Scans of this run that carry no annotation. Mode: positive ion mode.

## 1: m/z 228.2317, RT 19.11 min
74.0510 <0.058>
83.0038 <0.126>
88.0626 <1.000>
89.0361 <0.040>
97.0848 <0.085>
102.0199 <0.840>
116.0640 <0.450>
117.1535 <0.046>
130.0876 <0.146>
135.0843 <0.041>
144.0836 <0.107>
158.1894 <0.119>
170.1784 <0.039>
172.2018 <0.072>
186.1340 <0.118>

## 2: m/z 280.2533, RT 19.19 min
137.0529 <0.020>
151.0364 <0.020>
163.0801 <0.020>
164.0972 <0.027>
165.0939 <0.030>
170.0926 <0.023>
178.1353 <0.021>
179.0885 <0.032>
184.1487 <0.026>
210.1196 <0.022>
224.2038 <0.022>
243.1779 <0.027>
244.2123 <0.050>
245.1959 <0.391>
262.2307 <0.155>
263.2066 <1.000>

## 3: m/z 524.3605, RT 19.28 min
184.0336 <0.797>
185.0378 <0.336>
186.0335 <0.223>
339.3779 <0.048>
504.5751 <0.025>
506.4395 <1.000>
507.4387 <0.040>

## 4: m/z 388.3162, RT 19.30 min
173.1331 <0.030>
204.2299 <0.028>
212.0872 <0.027>
232.1179 <0.035>
235.2584 <0.108>
254.3036 <0.041>
256.1513 <0.042>
261.2302 <0.040>
264.2126 <0.034>
269.3292 <0.076>
300.2443 <0.029>
301.2912 <0.031>
305.2080 <0.032>
305.9933 <0.030>
315.1212 <0.058>
317.1711 <0.051>
325.3313 <0.044>
328.4085 <0.065>
330.2040 <0.029>
331.9702 <0.067>
342.2885 <0.045>
344.1757 <0.100>
346.2163 <0.040>
347.2855 <0.035>
352.3185 <0.055>
353.3246 <0.065>
370.2816 <0.401>
371.2879 <1.000>

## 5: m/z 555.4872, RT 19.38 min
177.0703 <0.050>
194.1353 <0.036>
243.2423 <0.165>
261.2396 <0.288>
278.2125 <1.000>
329.1892 <0.028>
361.3756 <0.037>
403.4629 <0.029>
423.3821 <0.038>
427.4352 <0.034>
443.1344 <0.041>
470.0919 <0.036>
471.0851 <0.040>
481.4969 <0.051>
493.3810 <0.032>
495.4283 <0.116>
496.5932 <0.067>
497.4008 <0.542>
498.3663 <0.115>
511.5319 <0.038>
512.3157 <0.027>
513.4645 <0.028>
520.5214 <0.076>
523.4130 <0.034>
537.2535 <0.242>
538.3784 <0.365>
546.3815 <0.028>
547.1269 <0.177>

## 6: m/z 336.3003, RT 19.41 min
123.0339 <0.063>
137.1175 <0.057>
162.1755 <0.066>
170.0434 <0.085>
181.1786 <0.092>
189.1713 <0.049>
195.1141 <0.078>
196.1474 <0.105>
198.1484 <0.120>
207.1807 <0.054>
210.1302 <0.067>
212.2251 <0.131>
220.2171 <0.058>
221.2425 <0.100>
224.2571 <0.136>
249.2896 <0.105>
252.2740 <0.110>
254.2579 <0.125>
276.2588 <0.150>
277.2798 <0.065>
278.2215 <0.063>
280.2689 <0.293>
290.2883 <0.120>
291.9377 <0.056>
301.3421 <1.000>
308.1697 <0.112>
313.8657 <0.081>
318.2807 <0.867>

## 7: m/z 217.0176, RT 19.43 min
57.0355 <0.021>
95.0708 <0.131>
107.1068 <0.050>
111.0795 <0.199>
115.0741 <0.022>
119.0143 <0.060>
121.1149 <0.118>
122.0639 <0.046>
123.1061 <0.073>
125.1668 <0.030>
129.0593 <0.060>
134.9823 <0.110>
147.0514 <0.677>
149.1796 <0.024>
155.0716 <0.700>
157.0311 <1.000>
158.0951 <0.054>
161.2097 <0.357>
171.0410 <0.037>
173.0851 <0.903>
174.2085 <0.087>
175.9934 <0.593>
189.1826 <0.187>
194.1344 <0.097>
199.0900 <0.924>
200.0623 <0.071>

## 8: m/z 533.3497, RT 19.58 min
236.1295 <0.050>
269.0786 <0.057>
305.2241 <0.068>
313.0557 <0.059>
339.2000 <0.146>
363.3427 <0.049>
385.2973 <0.105>
392.3637 <0.062>
401.1837 <0.055>
403.4767 <0.048>
413.1612 <0.136>
416.0495 <0.046>
445.3263 <0.052>
451.2236 <0.123>
471.3621 <0.088>
473.3238 <0.188>
474.2941 <0.128>
475.2739 <0.186>
476.2056 <0.046>
477.2744 <0.159>
487.2519 <0.284>
488.2592 <0.062>
497.3881 <0.138>
515.3622 <1.000>
516.4187 <0.392>
521.7834 <0.052>
524.2833 <0.077>
524.9163 <0.414>

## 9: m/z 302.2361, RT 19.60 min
149.0232 <0.031>
159.1331 <0.024>
187.2026 <0.051>
194.1942 <0.026>
199.2034 <0.022>
201.1749 <0.056>
218.0710 <0.026>
267.1970 <0.250>
284.2839 <0.293>
285.2321 <1.000>

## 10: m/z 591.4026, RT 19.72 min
220.9477 <0.043>
337.2176 <0.070>
338.3426 <0.077>
354.6788 <0.047>
367.3681 <0.066>
394.7948 <0.042>
407.6969 <0.074>
434.9030 <0.049>
454.0409 <0.046>
461.5049 <0.111>
466.2562 <0.049>
468.4465 <0.069>
471.3223 <0.104>
479.2740 <0.051>
489.5093 <0.046>
505.3674 <0.114>
517.4785 <0.103>
531.4376 <0.135>
532.4996 <0.094>
533.4069 <1.000>
534.8341 <0.070>
547.5688 <0.040>
552.9079 <0.143>
555.6096 <0.093>
557.9224 <0.057>
573.5511 <0.566>
574.4710 <0.444>
582.8690 <0.065>

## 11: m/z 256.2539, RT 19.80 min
114.0494 <0.024>
124.0721 <0.025>
128.0805 <0.031>
129.0684 <0.023>
136.0875 <0.024>
142.0844 <0.024>
143.0836 <0.027>
150.0736 <0.035>
157.0769 <0.024>
164.1064 <0.028>
171.2146 <0.029>
185.1358 <0.026>
199.1862 <0.029>
219.1779 <0.035>
220.2019 <0.562>
221.1867 <0.147>
237.2906 <0.046>
238.2068 <1.000>
239.2020 <0.309>

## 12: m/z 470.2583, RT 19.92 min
94.9342 <0.124>
217.0181 <1.000>
222.2054 <0.121>
273.2390 <0.107>
278.9586 <0.113>
294.9725 <0.114>
329.1773 <0.172>
339.1888 <0.113>

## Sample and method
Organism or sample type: Homo sapiens
Acquired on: LTQ Orbitrap Velos
Sample: treatment: MERS-CoV expressing RFP infection; method: lipidomics, positive mode; material: Calu-3 2B4 cells; time: 3 hours
Dataset: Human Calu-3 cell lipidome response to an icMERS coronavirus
